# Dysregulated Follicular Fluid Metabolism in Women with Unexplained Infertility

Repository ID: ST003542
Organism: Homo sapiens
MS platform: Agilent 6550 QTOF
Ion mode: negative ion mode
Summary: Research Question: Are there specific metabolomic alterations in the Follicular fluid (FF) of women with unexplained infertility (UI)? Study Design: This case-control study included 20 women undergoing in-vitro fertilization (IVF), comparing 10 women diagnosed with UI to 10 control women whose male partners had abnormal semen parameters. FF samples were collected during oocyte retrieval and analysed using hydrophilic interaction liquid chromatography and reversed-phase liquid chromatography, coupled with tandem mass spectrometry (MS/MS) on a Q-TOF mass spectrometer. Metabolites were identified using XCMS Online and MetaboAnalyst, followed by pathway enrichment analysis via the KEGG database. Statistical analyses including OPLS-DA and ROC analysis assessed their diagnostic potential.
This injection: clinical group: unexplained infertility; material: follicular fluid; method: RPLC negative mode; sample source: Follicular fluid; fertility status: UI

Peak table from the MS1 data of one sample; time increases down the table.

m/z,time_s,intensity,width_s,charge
132.865,1151,1.4e3,18,-
187.869,1151,6.0e2,22,-
256.230,1151,3.5e2,13,-
254.933,1152,1.8e3,136,-
180.970,1152,1.5e3,23,-
258.913,1152,8.3e2,14,-
236.928,1152,6.4e2,8,-
126.899,1152,5.7e2,46,-
110.923,1152,4.4e2,9,-
204.985,1153,7.4e2,35,-
356.912,1153,5.4e2,133,-
322.734,1153,3.8e2,39,-
298.898,1153,3.1e2,9,-
152.879,1154,9.1e2,61,-
204.821,1154,7.5e2,94,-
263.842,1154,4.9e2,11,-
226.989,1154,4.9e2,27,-
235.927,1154,4.4e2,23,-
176.855,1154,4.2e2,9,-
118.924,1154,3.4e2,23,-
170.829,1155,9.5e2,52,-
196.920,1155,5.4e2,16,-
258.815,1156,7.8e2,64,-
177.855,1156,4.7e2,14,-
254.978,1156,3.6e2,16,-
191.813,1156,3.6e2,10,-
180.984,1158,9.3e2,7,-
270.792,1158,7.0e2,123,-
278.934,1159,5.5e2,49,-
212.854,1159,4.6e2,11,-
279.228,1159,4.0e2,14,-
192.881,1160,7.3e2,33,-
128.992,1160,5.4e2,14,-
228.850,1160,3.5e2,8,-
154.953,1161,1.4e3,11,-
204.950,1161,6.8e2,18,-
252.893,1161,5.8e2,9,-
228.844,1161,5.8e2,24,-
253.818,1161,4.4e2,11,-
258.996,1161,4.4e2,19,-
